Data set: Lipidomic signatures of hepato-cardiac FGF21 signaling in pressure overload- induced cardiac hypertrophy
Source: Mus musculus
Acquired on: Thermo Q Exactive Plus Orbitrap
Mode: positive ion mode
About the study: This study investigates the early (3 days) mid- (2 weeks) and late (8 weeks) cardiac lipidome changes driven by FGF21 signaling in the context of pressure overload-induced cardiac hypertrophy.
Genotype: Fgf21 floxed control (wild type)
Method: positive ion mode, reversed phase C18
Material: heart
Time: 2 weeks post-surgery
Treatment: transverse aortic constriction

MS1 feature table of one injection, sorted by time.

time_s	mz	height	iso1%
592	203.2227	9.6e4	-
592	327.0076	9.5e4	-
592	193.1221	8.4e4	-
593	790.5342	1.5e6	50
593	668.6185	7.6e5	49
593	777.6456	5.5e5	58
593	603.5339	1.6e5	-
593	651.5344	1.1e5	-
593	724.5320	8.1e4	-
593	339.3443	7.6e4	-
593	542.5653	7.6e4	-
593	764.6163	7.6e4	-
594	653.5500	4.2e5	51
594	540.5343	3.6e5	32
594	895.6897	1.7e5	80
595	881.6714	2.6e5	64
595	195.1223	1.1e5	-
595	628.7825	1.0e5	-
595	165.0908	6.7e4	-
596	337.2729	2.9e5	-
596	608.5243	2.9e5	36
596	767.6043	1.0e5	-
596	818.6371	1.0e5	-
596	448.2897	9.4e4	-
596	704.5152	8.4e4	-
596	893.6557	7.7e4	-
596	352.2322	7.3e4	-
596	460.3262	7.2e4	-
596	540.4465	7.1e4	-
599	816.5508	6.6e5	47
599	617.5134	5.1e5	33
599	662.5713	4.5e5	49
599	822.5988	4.3e5	54
599	832.5825	2.8e5	-
599	676.5869	2.2e5	49
599	625.6434	1.4e5	-
599	824.5579	1.4e5	-
599	806.6349	1.3e5	46
599	599.5035	1.0e5	-
599	661.5512	7.8e4	-
599	392.2634	7.3e4	-
600	639.4954	6.3e5	41
600	870.5979	3.8e5	50
600	655.4694	2.4e5	47
600	638.6555	2.2e5	-
600	374.2530	9.8e4	-
600	165.1465	6.9e4	-
600	476.3211	6.8e4	-
601	812.6580	1.8e5	50
601	856.5811	1.7e5	-
601	195.1223	1.6e5	-
601	812.5187	9.2e4	-
601	582.5928	9.0e4	-
601	402.2843	8.1e4	-
601	169.1696	1.2e6	-
601	167.1541	1.0e6	-
601	833.5857	1.4e5	-
601	478.0069	1.2e5	-
601	513.8422	1.0e5	-
601	1432.0060	8.6e4	76
601	707.4923	8.0e4	-
601	334.2215	7.8e4	-
601	272.1850	7.3e4	-
601	815.6348	7.1e4	-
601	462.3055	6.9e4	-
602	624.6398	3.7e5	-
602	842.6036	2.8e5	55
602	828.5505	2.0e5	48
602	868.6536	1.3e5	-
602	596.6088	9.5e4	-
602	840.6375	8.6e4	-
602	710.5196	7.6e4	-
602	376.2686	7.4e4	-
602	366.2478	7.4e4	-
603	171.1853	8.9e5	-
603	772.5861	8.8e5	50
603	330.2268	7.1e4	-
603	358.2580	6.8e4	-
604	716.5078	3.5e5	83
604	478.3418	1.4e5	-
604	814.5356	9.5e4	59
604	390.2843	6.9e4	-
605	884.6129	2.1e5	50
605	606.4198	8.8e4	117
606	804.5903	1.9e5	58
606	195.1224	1.6e5	-
606	767.5769	1.6e5	-
606	920.6850	1.6e5	48
606	170.1730	1.4e5	-
606	728.5607	1.3e5	54
606	606.6706	1.0e5	-
606	788.5173	7.1e4	-
607	802.6438	2.1e5	42
607	227.1749	6.9e4	-
608	766.5359	1.0e6	45
608	846.6361	4.3e5	56
608	858.5770	8.5e4	-
609	714.5435	7.1e5	56
609	858.5970	5.2e5	56
609	874.5714	9.7e4	-
613	797.6518	1.1e6	48
613	894.6685	6.4e5	60
613	845.6722	4.9e5	44
613	831.6578	4.7e5	45
613	831.6402	1.5e5	-
613	880.6514	1.4e5	-
613	170.0962	9.4e4	-
613	782.5095	7.5e4	-
615	888.6464	2.4e5	42
615	1496.0988	2.1e5	71
615	1464.1335	1.6e5	106
615	604.5184	1.4e5	-
615	168.1574	1.4e5	-
615	748.5287	1.3e5	-
615	852.6371	9.7e4	-
615	816.5730	8.6e4	-
615	894.6460	8.4e4	-
615	891.6942	8.4e4	-
616	823.6399	4.4e5	-
616	758.5396	3.1e5	-
616	603.5099	1.3e5	-
616	372.3180	9.1e4	-
616	825.6013	8.9e4	-
616	190.0749	8.7e4	-
616	1335.8495	7.4e4	-
616	432.2374	6.8e4	-
617	635.5395	1.2e6	46
617	526.2921	8.8e5	34
617	508.2814	7.8e5	35
617	657.4491	2.9e5	106
617	385.2727	2.7e5	-
617	1496.1401	2.6e5	70
617	986.6715	1.7e5	-
617	985.6691	1.7e5	-
617	194.2635	1.1e5	-
617	877.6570	1.1e5	-
617	334.1851	9.7e4	-
617	172.1522	7.7e4	-
617	476.3058	7.6e4	-
617	283.1532	6.8e4	-
619	877.6782	8.6e5	55
619	870.6683	6.0e5	50
619	392.2916	2.9e5	-
619	856.6517	1.3e5	-
619	493.8397	1.1e5	-
619	777.2638	8.9e4	-
619	493.3380	8.2e4	-
619	195.1853	6.8e4	-
620	798.5402	1.4e6	48
620	863.6617	1.2e6	54
620	552.5344	9.8e5	36
620	790.5736	3.3e5	54
620	829.6780	2.8e5	73
620	329.0045	1.1e5	-
620	222.1122	1.1e5	-
620	596.5722	8.4e4	-
620	372.2222	8.4e4	-
620	546.3996	8.4e4	-
620	824.6435	7.8e4	-
620	775.8425	7.4e4	-
620	269.2106	7.2e4	-
621	822.6344	6.2e5	-
621	534.5240	5.5e5	47
621	225.1311	2.0e5	-
621	986.1709	1.9e5	-
621	814.5140	1.6e5	60
621	639.6396	9.4e4	-
621	487.5061	7.0e4	-
621	724.6021	6.7e4	-
622	865.6427	8.4e4	-
623	764.6159	1.5e5	44
623	508.8970	7.1e4	-
624	540.5347	1.5e5	37
624	772.5858	1.4e5	-
624	833.4762	1.1e5	-
625	908.6887	7.6e4	-
625	658.4528	7.4e4	-
626	771.6109	7.9e5	22
626	665.5502	1.9e5	53
626	756.5527	7.1e4	-
627	171.1489	5.6e5	-
627	684.5560	1.6e5	-
628	1087.7372	3.0e5	63
628	893.6733	2.0e5	-
628	742.5739	2.0e5	47
628	195.1224	1.4e5	-
628	907.6891	1.3e5	-
628	957.6736	1.1e5	55
628	596.6087	7.1e4	-
630	828.5505	6.8e5	51
630	584.5607	8.6e4	-
630	1109.7186	6.9e4	97
631	212.2118	1.9e5	-
631	832.5840	1.8e5	49
631	1237.8144	1.2e5	83
631	844.5235	7.9e4	-
632	513.8423	3.6e5	-
632	195.1225	1.6e5	-
632	868.6533	9.7e4	48
634	882.6688	2.9e5	53
